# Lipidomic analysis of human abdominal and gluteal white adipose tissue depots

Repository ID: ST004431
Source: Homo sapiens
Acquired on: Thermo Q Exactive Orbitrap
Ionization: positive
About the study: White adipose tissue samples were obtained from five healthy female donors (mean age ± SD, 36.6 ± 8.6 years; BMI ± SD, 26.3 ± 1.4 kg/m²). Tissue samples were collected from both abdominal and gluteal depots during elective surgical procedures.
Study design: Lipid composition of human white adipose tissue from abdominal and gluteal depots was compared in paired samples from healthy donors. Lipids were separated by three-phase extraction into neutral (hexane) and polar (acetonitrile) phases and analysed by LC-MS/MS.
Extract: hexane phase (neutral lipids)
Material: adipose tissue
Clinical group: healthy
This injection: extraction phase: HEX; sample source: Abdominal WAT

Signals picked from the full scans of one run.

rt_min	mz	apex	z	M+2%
25.70	257.0999	1.1e5	-	-
25.70	553.4148	1.1e5	-	-
25.70	862.7489	9.2e4	-	-
25.75	918.8865	8.9e5	1	-
25.75	394.3533	3.8e5	-	-
25.75	537.5368	1.4e5	-	-
25.79	383.2045	1.2e6	1	-
25.79	923.8410	4.8e5	1	-
25.79	1023.8721	2.8e5	-	-
25.79	1068.9900	1.3e5	-	-
25.84	951.8723	1.6e6	1	21
25.84	436.3428	4.7e5	1	-
25.84	974.9061	3.1e5	-	-
25.84	799.6803	1.1e5	-	-
25.84	313.2372	8.9e4	-	-
25.84	835.7598	8.8e4	-	-
25.88	877.7287	1.9e5	-	-
25.88	647.6353	1.7e5	-	-
25.93	879.7430	8.5e5	-	-
25.93	905.7607	4.3e5	-	-
25.93	854.7302	3.8e5	-	-
25.93	827.7108	3.6e5	-	-
25.93	851.7135	1.9e5	-	-
25.93	801.6957	1.8e5	-	-
25.93	896.7736	9.0e4	-	-
25.97	950.9121	9.7e5	-	-
25.97	1187.0904	1.4e5	1	-
25.97	665.4615	1.0e5	-	-
25.97	694.8335	8.7e4	-	-
26.02	1149.0905	1.6e5	1	-
26.06	957.8267	5.6e5	1	31
26.06	997.8582	2.8e5	1	-
26.06	897.7313	2.3e5	-	-
26.06	1071.0444	2.2e5	1	-
26.06	439.1509	1.3e5	-	-
26.06	903.7464	1.3e5	-	-
26.06	923.7465	1.2e5	-	-
26.06	772.5435	8.9e4	-	-
26.06	404.3014	8.2e4	-	-
26.06	701.2555	7.8e4	-	-
